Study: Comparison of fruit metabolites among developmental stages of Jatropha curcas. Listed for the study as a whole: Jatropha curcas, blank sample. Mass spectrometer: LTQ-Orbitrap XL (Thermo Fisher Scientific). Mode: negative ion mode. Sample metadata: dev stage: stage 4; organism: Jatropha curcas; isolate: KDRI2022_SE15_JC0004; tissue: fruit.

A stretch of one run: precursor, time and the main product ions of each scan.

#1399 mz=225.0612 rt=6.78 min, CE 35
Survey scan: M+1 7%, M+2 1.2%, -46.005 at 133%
25-100% | 178.9854

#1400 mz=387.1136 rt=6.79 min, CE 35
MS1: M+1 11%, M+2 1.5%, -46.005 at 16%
25-100% | 341.0785

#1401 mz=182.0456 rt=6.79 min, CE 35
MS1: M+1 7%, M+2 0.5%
25-100% | 137.9872; 122.0809

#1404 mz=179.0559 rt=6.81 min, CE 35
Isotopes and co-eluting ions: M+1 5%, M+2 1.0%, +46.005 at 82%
25-100% | 161.0185; 142.9860; 75.0040
5-25% | 98.9933; 125.0325; 81.0619; 87.0985
0-5% | 89.1089

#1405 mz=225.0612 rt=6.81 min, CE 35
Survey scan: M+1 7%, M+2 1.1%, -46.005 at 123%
25-100% | 179.0492

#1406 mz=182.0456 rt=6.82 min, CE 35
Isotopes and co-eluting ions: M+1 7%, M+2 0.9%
25-100% | 138.1085; 122.0482
5-25% | 137.4121

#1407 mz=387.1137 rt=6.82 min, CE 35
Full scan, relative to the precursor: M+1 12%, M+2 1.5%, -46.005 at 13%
25-100% | 341.0718

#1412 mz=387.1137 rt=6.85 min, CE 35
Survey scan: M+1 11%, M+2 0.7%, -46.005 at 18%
25-100% | 341.0867

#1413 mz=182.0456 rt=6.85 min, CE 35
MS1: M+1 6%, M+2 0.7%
25-100% | 138.0765; 122.0512

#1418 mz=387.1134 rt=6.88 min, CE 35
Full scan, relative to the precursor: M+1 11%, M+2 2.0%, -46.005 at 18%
25-100% | 341.0699

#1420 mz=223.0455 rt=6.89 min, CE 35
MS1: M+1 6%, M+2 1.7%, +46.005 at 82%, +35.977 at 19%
25-100% | 205.1413; 164.9370; 177.0503
5-25% | 149.1626; 85.0367; 110.9617
0-5% | 190.9132; 163.0220; 146.8751; 178.9912; 124.9854; 129.0132; 143.1863

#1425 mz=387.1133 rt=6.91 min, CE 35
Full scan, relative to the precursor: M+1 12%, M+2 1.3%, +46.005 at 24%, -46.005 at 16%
25-100% | 341.1057
0-5% | 209.1764

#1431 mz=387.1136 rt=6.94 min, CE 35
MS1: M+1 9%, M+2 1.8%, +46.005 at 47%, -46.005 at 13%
25-100% | 341.0366
0-5% | 209.1660

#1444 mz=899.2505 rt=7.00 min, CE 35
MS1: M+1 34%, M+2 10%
25-100% | 881.1010; 561.1422; 805.0745; 823.0546
5-25% | 837.1185; 733.1417; 673.1638; 751.2189; 691.1091; 737.1546; 619.0980; 855.1455; 541.1550; 882.1974; 765.1936; 601.2250
0-5% | 793.1984; 337.1394; 719.1796; 559.1901; 639.1936; 838.1193; 863.0998; 562.1356; 543.1299; 661.2150

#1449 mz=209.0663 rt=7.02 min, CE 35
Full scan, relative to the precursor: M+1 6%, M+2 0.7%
25-100% | 129.0823; 158.9360
5-25% | 87.0588; 85.0654; 111.0535; 140.9917; 162.9837; 99.0914
0-5% | 191.0615; 97.1055; 115.0721; 89.0185

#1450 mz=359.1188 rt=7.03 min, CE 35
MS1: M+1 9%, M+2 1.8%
25-100% | 178.9983
5-25% | 209.1352; 149.0931; 340.9808; 313.0438
0-5% | 191.0874

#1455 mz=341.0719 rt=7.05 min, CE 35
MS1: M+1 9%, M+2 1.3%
25-100% | 148.9940
0-5% | 178.9492; 322.8794; 131.0661; 191.0887

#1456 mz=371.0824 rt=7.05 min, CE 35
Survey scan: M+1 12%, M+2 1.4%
25-100% | 179.0668
0-5% | 325.1398

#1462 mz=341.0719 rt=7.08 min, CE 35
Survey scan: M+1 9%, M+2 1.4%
25-100% | 149.0939
5-25% | 179.0454; 295.1279; 323.1993; 279.2434; 161.0358; 118.9438
0-5% | 236.8463; 130.9686; 135.1024; 251.0428; 115.0503; 297.1246; 124.9961; 219.0981; 311.3330; 297.9789

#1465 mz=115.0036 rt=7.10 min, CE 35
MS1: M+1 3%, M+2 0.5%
25-100% | 71.0079

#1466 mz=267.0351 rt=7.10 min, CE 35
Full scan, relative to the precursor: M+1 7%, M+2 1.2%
25-100% | 133.0285

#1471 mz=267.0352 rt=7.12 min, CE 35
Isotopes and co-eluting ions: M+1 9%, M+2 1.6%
25-100% | 132.9954

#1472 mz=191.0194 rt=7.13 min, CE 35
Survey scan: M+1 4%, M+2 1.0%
25-100% | 172.9618
5-25% | 111.0169
0-5% | 155.0479

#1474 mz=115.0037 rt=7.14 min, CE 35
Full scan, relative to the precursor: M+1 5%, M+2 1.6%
25-100% | 71.0005

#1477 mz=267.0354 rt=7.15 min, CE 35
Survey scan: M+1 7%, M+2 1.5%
25-100% | 133.0025

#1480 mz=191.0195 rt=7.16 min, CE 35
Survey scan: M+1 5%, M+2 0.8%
25-100% | 173.0290
5-25% | 111.0347
0-5% | 155.1256

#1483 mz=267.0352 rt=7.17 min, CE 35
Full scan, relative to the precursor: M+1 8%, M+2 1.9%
25-100% | 133.0652
0-5% | 220.9880

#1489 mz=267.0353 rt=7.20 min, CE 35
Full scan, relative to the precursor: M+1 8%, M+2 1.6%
25-100% | 132.9926
0-5% | 220.9762; 222.9969

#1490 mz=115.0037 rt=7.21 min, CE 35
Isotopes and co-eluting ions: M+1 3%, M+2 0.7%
25-100% | 70.9758

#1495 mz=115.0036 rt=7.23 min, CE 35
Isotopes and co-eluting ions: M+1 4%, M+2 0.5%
25-100% | 70.9874

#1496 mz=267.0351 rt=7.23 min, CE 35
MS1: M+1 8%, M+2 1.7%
25-100% | 133.0836
0-5% | 220.8611

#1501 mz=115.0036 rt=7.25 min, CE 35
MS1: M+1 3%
25-100% | 70.9888

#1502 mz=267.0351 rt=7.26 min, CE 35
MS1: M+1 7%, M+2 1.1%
25-100% | 133.0182
0-5% | 221.1039; 177.0518; 223.1013

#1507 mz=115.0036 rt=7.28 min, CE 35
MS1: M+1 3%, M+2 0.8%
25-100% | 70.9586

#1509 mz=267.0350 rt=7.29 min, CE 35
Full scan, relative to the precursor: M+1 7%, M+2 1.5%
25-100% | 133.0821
5-25% | 221.0242
0-5% | 223.0067; 176.9931

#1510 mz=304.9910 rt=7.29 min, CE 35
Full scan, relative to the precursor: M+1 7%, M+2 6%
25-100% | 132.9910
5-25% | 115.0150

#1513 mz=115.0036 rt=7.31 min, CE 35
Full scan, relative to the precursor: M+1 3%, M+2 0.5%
25-100% | 70.9953

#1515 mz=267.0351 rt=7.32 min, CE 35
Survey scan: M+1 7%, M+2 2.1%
25-100% | 133.1288
5-25% | 220.8422
0-5% | 160.9485; 114.9967; 223.1732

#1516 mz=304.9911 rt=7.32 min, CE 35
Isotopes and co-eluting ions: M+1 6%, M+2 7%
25-100% | 132.9918
5-25% | 114.9910

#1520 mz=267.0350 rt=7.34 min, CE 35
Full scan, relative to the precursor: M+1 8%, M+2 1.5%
25-100% | 133.0831
5-25% | 221.1780
0-5% | 246.9767; 177.0911
